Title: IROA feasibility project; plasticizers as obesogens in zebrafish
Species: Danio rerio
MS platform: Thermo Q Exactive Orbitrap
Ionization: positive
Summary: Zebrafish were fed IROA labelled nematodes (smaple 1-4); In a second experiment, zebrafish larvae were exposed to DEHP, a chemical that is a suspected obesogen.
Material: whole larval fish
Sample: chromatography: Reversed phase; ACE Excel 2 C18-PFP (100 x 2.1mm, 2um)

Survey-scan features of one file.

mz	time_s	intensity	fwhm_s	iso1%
157.074	41	9.5e4	2	-
193.930	41	8.7e4	2	-
151.052	41	6.8e4	2	-
156.994	41	6.4e4	1	-
200.014	41	6.4e4	1	-
145.097	41	6.2e4	2	-
162.043	41	5.3e4	1	-
334.897	41	5.1e4	2	-
175.971	41	5.0e4	2	-
217.959	41	4.8e4	2	-
100.029	41	4.8e4	2	-
262.140	41	4.6e4	2	-
211.940	41	4.4e4	2	-
138.582	41	4.3e4	2	-
220.130	41	4.2e4	2	-
180.029	41	4.0e4	1	-
329.050	41	3.8e4	2	-
169.097	41	2.8e5	2	-
193.081	41	2.7e5	2	-
161.128	41	2.4e5	2	7
155.043	41	2.3e5	2	-
86.065	41	2.0e5	2	-
203.129	41	1.7e5	2	-
154.941	41	1.6e5	2	-
269.975	41	1.3e5	2	-
136.931	41	1.2e5	2	-
113.053	41	1.1e5	2	-
70.065	41	1.0e5	2	-
131.064	41	9.8e4	2	-
128.006	41	9.5e4	1	-
236.927	41	7.6e4	2	-
87.055	41	6.9e4	2	-
130.098	41	6.5e4	1	-
323.033	41	6.3e4	2	-
258.924	41	5.5e4	2	-
104.075	41	5.5e4	2	-
275.933	41	5.5e4	2	-
158.092	41	4.9e4	2	-
213.979	41	3.9e4	2	-
191.999	41	3.8e4	2	-
88.039	41	2.8e5	3	-
197.988	41	2.4e5	2	-
148.004	41	1.8e5	2	-
294.905	41	1.7e5	2	-
196.962	41	1.3e5	2	-
151.087	41	1.2e5	2	-
257.124	41	9.7e4	2	-
223.963	41	8.7e4	2	-
186.101	41	8.5e4	2	-
329.942	41	7.6e4	2	25
261.037	41	6.9e4	3	-
176.961	41	6.5e4	2	-
218.984	41	5.1e4	3	-
241.974	41	4.4e4	2	-
145.061	41	4.1e4	3	-
216.062	42	1.6e5	3	-
116.011	42	1.4e5	2	-
227.113	42	1.2e5	2	-
170.011	42	9.8e4	2	-
190.002	42	8.6e4	3	-
284.135	42	8.0e4	1	-
229.906	42	6.9e4	3	-
100.989	42	6.3e4	2	-
220.093	42	6.1e4	4	-
200.947	42	5.2e4	3	-
140.010	42	5.0e4	3	-
243.026	42	4.3e4	2	-
109.029	42	4.1e4	4	-
232.166	42	3.9e4	1	-
113.107	42	2.0e5	3	-
116.034	42	3.0e5	3	6
163.071	42	2.0e5	3	6
74.024	42	7.2e4	3	-
232.139	42	5.6e4	2	-
170.092	42	4.4e4	2	-
217.997	42	4.4e4	2	-
115.957	42	6.6e4	3	-
184.073	43	2.9e5	3	7
148.073	43	8.8e4	2	-
101.071	43	8.4e4	3	-
206.124	43	6.3e4	1	-
132.984	43	5.4e4	2	-
131.929	43	1.7e5	3	-
142.047	43	1.6e5	2	7
149.940	43	1.2e5	3	-
231.028	43	8.3e4	2	-
187.000	43	5.9e4	2	-
185.032	43	4.2e4	2	-
151.937	43	4.1e4	3	-
246.156	43	4.0e4	2	-
174.007	43	3.9e4	2	-
76.076	43	3.8e4	2	-
269.018	43	2.4e5	2	-
119.082	43	2.3e5	3	-
265.022	43	1.4e5	2	8
174.953	43	1.2e5	3	-
219.027	43	5.1e4	2	-
204.017	43	4.7e4	3	-
129.055	43	4.6e4	3	-
287.028	43	4.6e4	2	-
74.060	43	2.5e5	4	-
145.049	43	1.7e5	3	-
226.128	43	6.1e4	1	-
177.086	43	6.0e4	2	-
190.082	43	4.5e4	4	-
180.087	44	2.3e5	2	9
132.065	44	1.8e5	2	-
84.044	44	1.6e5	4	-
130.526	44	1.6e5	2	-
151.039	44	9.3e4	2	26
148.536	44	6.5e4	2	-
140.033	44	6.1e4	2	-
163.060	44	4.9e4	2	-
128.023	44	4.3e4	2	-
285.119	44	4.1e4	3	-
119.018	44	3.7e4	2	-
119.045	44	8.8e4	2	-
170.042	45	1.8e5	2	-
82.537	45	1.7e5	13	-
89.035	45	1.5e5	355	-
234.108	45	1.3e5	2	-
167.092	45	8.3e4	3	-
284.105	45	7.4e4	2	-
169.045	45	7.1e4	3	-
188.613	45	5.2e4	2	-
115.050	45	3.8e4	69	-
155.010	45	3.8e4	2	-
142.976	45	1.1e5	2	-
326.107	45	6.4e4	2	-
149.057	45	4.6e4	2	-
280.092	45	4.4e4	3	-
160.987	45	1.4e5	2	-
184.003	45	7.7e4	2	-
157.537	45	6.5e4	2	-
199.975	45	5.5e4	2	-
166.542	45	4.7e4	3	-
177.062	45	4.0e4	2	-
107.967	45	3.7e4	2	-
149.027	45	9.5e4	2	-
261.119	45	7.4e4	3	-
188.035	46	1.3e5	2	11
122.586	46	8.7e4	3	-
173.042	46	4.5e4	3	-
157.084	46	4.0e4	2	-
118.061	46	1.3e5	2	-
198.084	46	7.9e4	2	-
194.119	46	4.8e4	2	-
93.055	46	1.4e5	2	-
76.076	46	6.3e4	2	-
164.109	46	6.3e4	2	-
186.159	46	4.2e4	3	-
248.087	46	3.8e4	2	-
104.528	46	3.1e5	2	4
95.523	46	3.0e5	2	-
177.007	46	2.8e5	2	-
365.105	46	2.4e5	2	13
207.097	46	1.8e5	3	8
83.022	46	1.4e5	9	-
189.134	46	1.3e5	3	-
192.979	46	1.2e5	2	-
112.028	46	1.0e5	2	-
107.031	46	7.3e4	2	-
237.062	46	5.6e4	2	-
75.044	46	5.5e4	2	-
200.043	47	1.5e5	2	16
204.097	47	7.2e4	6	-
220.557	47	5.4e4	3	-
356.075	47	8.8e4	3	16
292.103	47	6.9e4	3	-
175.143	47	4.2e4	2	-
191.038	47	3.9e4	3	-
174.160	47	3.8e4	3	-
427.076	47	3.7e4	3	-
482.185	47	3.7e4	1	-
90.503	47	3.6e4	5	-
310.112	47	2.9e5	3	12
195.047	47	1.4e5	2	17
177.134	47	1.1e5	2	-
223.987	47	5.5e4	333	-
90.091	47	3.9e4	2	-
143.579	47	1.5e5	2	-
87.044	47	1.1e5	3	-
86.060	47	7.5e4	3	-
274.092	47	5.3e4	3	-
159.051	48	2.2e5	2	-
235.164	48	1.1e5	2	-
134.117	48	1.0e5	2	-
152.584	48	6.8e4	2	-
205.081	48	5.9e4	3	-
137.527	48	5.6e4	2	-
181.033	48	5.1e4	2	-
332.094	48	4.3e4	3	-
183.539	48	4.1e4	3	-
128.521	48	6.2e4	2	-
225.120	48	6.0e4	2	21
116.046	48	4.7e4	3	-
101.034	48	4.7e4	20	-
218.113	48	4.5e4	2	-
102.536	48	3.9e4	5	-
114.055	48	8.1e4	7	-
148.113	48	6.7e4	3	-
105.104	49	1.2e5	2	7
191.102	49	1.2e5	3	10
243.183	49	6.0e4	1	-
102.535	49	3.7e4	1	-
115.086	49	1.8e5	2	-
204.171	50	1.4e5	4	-
275.134	50	5.8e4	2	-
523.204	50	5.7e4	3	32
163.060	50	5.4e4	4	-
298.096	50	3.7e4	3	-
70.065	50	1.3e5	2	-
200.076	50	3.7e4	3	-
117.067	50	3.6e4	2	-
138.052	50	1.0e5	2	-
298.113	50	5.5e4	3	-
109.029	50	5.2e4	4	-
524.147	50	4.2e4	3	33
85.028	51	3.0e5	4	5
522.201	51	2.7e5	3	-
325.113	51	2.3e5	4	14
129.102	51	2.1e5	2	7
280.051	51	8.2e4	4	31
221.112	51	5.6e4	2	-
589.130	51	4.9e4	4	24
487.164	51	4.6e4	3	-
644.237	51	3.9e4	3	-
274.062	51	3.7e4	3	-
360.150	51	7.2e4	2	16
273.066	51	7.1e4	4	-
528.160	51	6.4e4	3	29
148.096	51	4.7e4	2	-
264.076	51	4.5e4	4	31
482.185	51	4.1e4	2	-
248.124	52	2.1e5	2	10
196.081	52	1.1e5	2	-
200.044	52	1.1e5	2	15
191.038	52	4.1e4	3	-
147.076	52	1.5e5	2	-
211.551	52	7.3e4	2	38
161.092	52	2.8e5	2	8
166.107	52	4.7e4	2	-
90.503	52	4.0e4	7	-
112.062	53	1.2e5	3	-
139.067	53	1.1e5	4	-
235.092	53	8.4e4	2	-
291.165	53	7.5e4	1	-
136.092	53	2.0e5	2	-
288.147	53	1.8e5	1	9
82.026	53	1.6e5	24	-
170.032	53	1.5e5	3	-
106.086	53	1.5e5	2	-
266.164	53	1.4e5	1	-
117.102	53	1.4e5	2	-
162.076	53	1.3e5	2	-
173.051	53	1.2e5	3	-
249.156	53	1.1e5	2	12
285.127	53	1.1e5	2	-
271.138	53	9.1e4	2	-
160.133	53	8.5e4	3	-
274.157	53	7.8e4	3	-
263.146	53	7.5e4	2	-
269.184	53	6.4e4	1	-
97.968	53	4.3e4	310	-
133.074	53	2.5e5	2	-
252.174	53	8.9e4	2	-
175.107	53	4.6e4	3	-
100.932	53	3.8e4	313	-
154.967	54	4.5e4	299	-
218.113	54	4.8e4	3	-
116.107	54	4.6e4	3	-
205.081	54	4.4e4	3	-
90.549	54	3.9e4	20	-
196.072	54	3.6e4	6	-
76.076	54	3.7e4	3	-
136.048	55	2.0e5	4	-
90.092	55	1.6e5	2	-
119.081	55	4.9e4	17	-
117.085	55	2.4e5	2	-
191.102	55	1.8e5	3	8
353.090	55	9.2e4	5	31
152.022	55	4.7e4	2	-
268.112	55	3.7e4	1	-
151.097	56	3.6e4	3	-
160.102	56	6.5e4	3	-
171.027	56	1.1e5	2	-
193.989	56	6.8e4	134	-
127.072	57	1.5e5	2	-
205.118	57	5.4e4	3	-
219.098	58	6.9e4	3	-
140.043	58	4.4e4	2	-
138.055	58	5.2e4	3	-
282.117	58	2.8e5	2	12
111.039	58	1.0e5	24	-
181.049	58	7.5e4	2	16
166.102	58	6.8e4	3	16
183.988	59	8.6e4	331	-
169.541	59	5.2e4	3	-
82.537	59	1.5e5	4	-
108.536	59	4.9e4	11	-
148.019	60	8.1e4	66	-
144.102	60	6.7e4	3	-
249.107	60	5.1e4	2	-
175.107	61	1.0e5	3	8
126.027	61	6.8e4	3	-
104.045	61	5.4e4	19	-
172.618	62	4.5e4	3	-
162.008	62	1.1e5	24	-
180.990	62	9.4e4	329	-
169.094	62	1.2e5	2	-
117.102	62	8.6e4	3	-
129.102	62	1.5e5	3	7
147.112	62	1.3e5	3	-
157.011	62	5.5e4	3	-
244.129	62	4.0e4	3	-
125.515	63	5.8e4	3	-
116.510	63	4.4e4	3	-
216.072	63	4.4e4	2	-
148.060	63	3.9e4	3	-
110.071	64	6.3e4	3	-
195.620	64	5.7e4	3	18
220.068	64	5.1e4	2	-
145.108	64	3.6e4	2	-
160.536	64	1.9e5	3	12
185.064	64	1.3e5	3	-
173.164	65	2.0e5	3	10
289.023	65	5.7e4	3	-
157.050	65	5.2e4	2	-
172.044	65	4.9e4	2	-
141.054	65	3.6e4	3	-
187.060	65	2.5e5	2	7
163.038	65	1.4e5	3	16
126.066	65	7.7e4	3	-
142.525	65	5.1e4	3	-
80.050	65	4.4e4	4	-
122.586	66	4.0e4	3	-
142.047	66	8.5e4	2	-
79.520	66	1.1e5	83	-
158.105	67	4.6e4	2	-
145.594	67	5.0e4	2	-
434.118	68	4.1e4	4	33
255.096	68	9.6e4	2	17
123.055	68	3.7e4	3	-
74.096	68	2.9e5	3	6
90.503	68	4.9e4	13	-
167.110	68	3.6e4	2	-
162.973	69	2.6e5	3	-
127.513	69	1.1e5	2	-
178.946	69	9.0e4	2	-
240.986	69	8.5e4	2	-
100.014	69	7.6e4	3	-
88.506	69	6.6e4	2	-
116.977	69	5.7e4	3	-
138.058	69	4.7e4	4	-
109.521	69	4.5e4	3	-
203.999	69	4.1e4	3	-
80.021	69	2.3e5	3	-
92.522	69	1.9e5	241	-
139.054	69	1.8e5	3	-
116.005	69	1.7e5	2	-
176.128	69	1.0e5	2	-
180.984	69	9.8e4	2	-
106.517	69	7.3e4	3	-
137.001	69	6.8e4	2	-
102.003	69	5.6e4	3	-
91.524	69	5.5e4	42	-
107.000	69	5.3e4	2	-
90.548	69	4.3e4	27	-
129.102	69	2.9e5	2	6
124.079	69	1.8e5	4	8
130.590	69	6.0e4	2	-
219.972	69	5.1e4	2	-
118.025	69	3.7e4	2	-
145.097	69	3.8e4	2	-
121.096	70	1.1e5	2	-
123.103	70	7.0e4	2	-
244.128	70	1.3e5	4	-
268.112	70	6.6e4	2	-
236.110	70	5.6e4	4	20
175.107	70	5.4e4	3	-
173.092	70	4.0e4	2	-
112.050	70	3.8e4	3	-
205.118	70	1.9e5	3	9
106.023	70	1.9e5	3	-
187.107	70	2.3e5	3	11
159.112	70	1.6e5	2	7
172.116	70	9.7e4	2	25
201.620	70	6.1e4	3	-
130.526	70	5.3e4	2	-
146.996	71	7.3e4	3	-
203.114	71	5.2e4	3	-
152.002	71	9.2e4	3	-
110.975	71	6.1e4	3	-
170.977	71	3.6e4	3	-
170.012	71	1.4e5	3	-
119.018	71	1.4e5	3	-
94.515	71	9.7e4	3	-
190.964	71	5.5e4	3	-
128.023	71	4.4e4	3	-
193.001	72	2.1e5	3	-
